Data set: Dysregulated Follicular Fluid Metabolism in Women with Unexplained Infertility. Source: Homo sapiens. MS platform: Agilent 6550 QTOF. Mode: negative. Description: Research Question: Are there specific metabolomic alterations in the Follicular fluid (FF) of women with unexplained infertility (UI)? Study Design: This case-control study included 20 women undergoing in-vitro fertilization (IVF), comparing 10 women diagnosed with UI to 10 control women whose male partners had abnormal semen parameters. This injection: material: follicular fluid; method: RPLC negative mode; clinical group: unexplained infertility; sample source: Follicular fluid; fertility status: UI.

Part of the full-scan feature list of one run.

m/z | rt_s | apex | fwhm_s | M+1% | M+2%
214.9934 | 10 | 3.7e2 | 7 | - | -
154.9921 | 12 | 3.6e2 | 10 | - | -
230.9884 | 13 | 4.0e2 | 6 | - | -
190.8838 | 14 | 3.8e2 | 7 | - | -
168.9887 | 14 | 3.5e2 | 12 | - | -
158.9510 | 14 | 3.3e2 | 9 | - | -
208.9821 | 14 | 3.0e2 | 7 | - | -
165.8357 | 19 | 5.0e2 | 42 | - | -
266.9891 | 19 | 3.8e2 | 8 | - | -
164.9255 | 21 | 6.0e2 | 16 | - | -
208.9023 | 22 | 1.1e3 | 53 | - | -
141.8673 | 22 | 3.9e2 | 9 | - | -
224.9956 | 23 | 3.9e2 | 14 | - | -
228.9900 | 24 | 4.7e2 | 20 | - | -
214.9937 | 24 | 3.7e2 | 6 | - | -
308.9943 | 24 | 3.6e2 | 9 | - | -
134.8664 | 25 | 1.2e3 | 6 | - | -
177.8436 | 25 | 5.2e2 | 4 | - | -
310.9141 | 25 | 4.7e2 | 33 | - | -
302.9878 | 25 | 3.6e2 | 15 | - | -
348.8869 | 26 | 7.7e2 | 26 | - | -
230.9857 | 27 | 6.0e2 | 8 | - | -
266.9838 | 27 | 4.4e2 | 12 | - | -
234.9297 | 30 | 1.2e3 | 23 | - | -
146.9852 | 31 | 2.8e2 | 17 | - | -
150.8600 | 32 | 9.9e2 | 29 | - | -
264.7803 | 32 | 4.6e2 | 27 | - | -
176.9165 | 32 | 3.7e2 | 8 | - | -
324.9883 | 32 | 3.2e2 | 13 | - | -
209.8322 | 32 | 3.2e2 | 5 | - | -
135.8935 | 33 | 6.1e2 | 21 | - | -
222.8440 | 33 | 5.7e2 | 12 | - | -
261.8111 | 34 | 3.0e2 | 12 | - | -
220.9835 | 35 | 6.5e2 | 16 | - | -
217.8499 | 37 | 7.0e2 | 11 | - | -
310.8804 | 37 | 5.9e2 | 20 | - | -
242.9859 | 37 | 5.5e2 | 24 | - | -
226.9941 | 37 | 4.0e2 | 13 | - | -
313.8795 | 37 | 3.4e2 | 24 | - | -
268.7997 | 38 | 5.0e2 | 21 | - | -
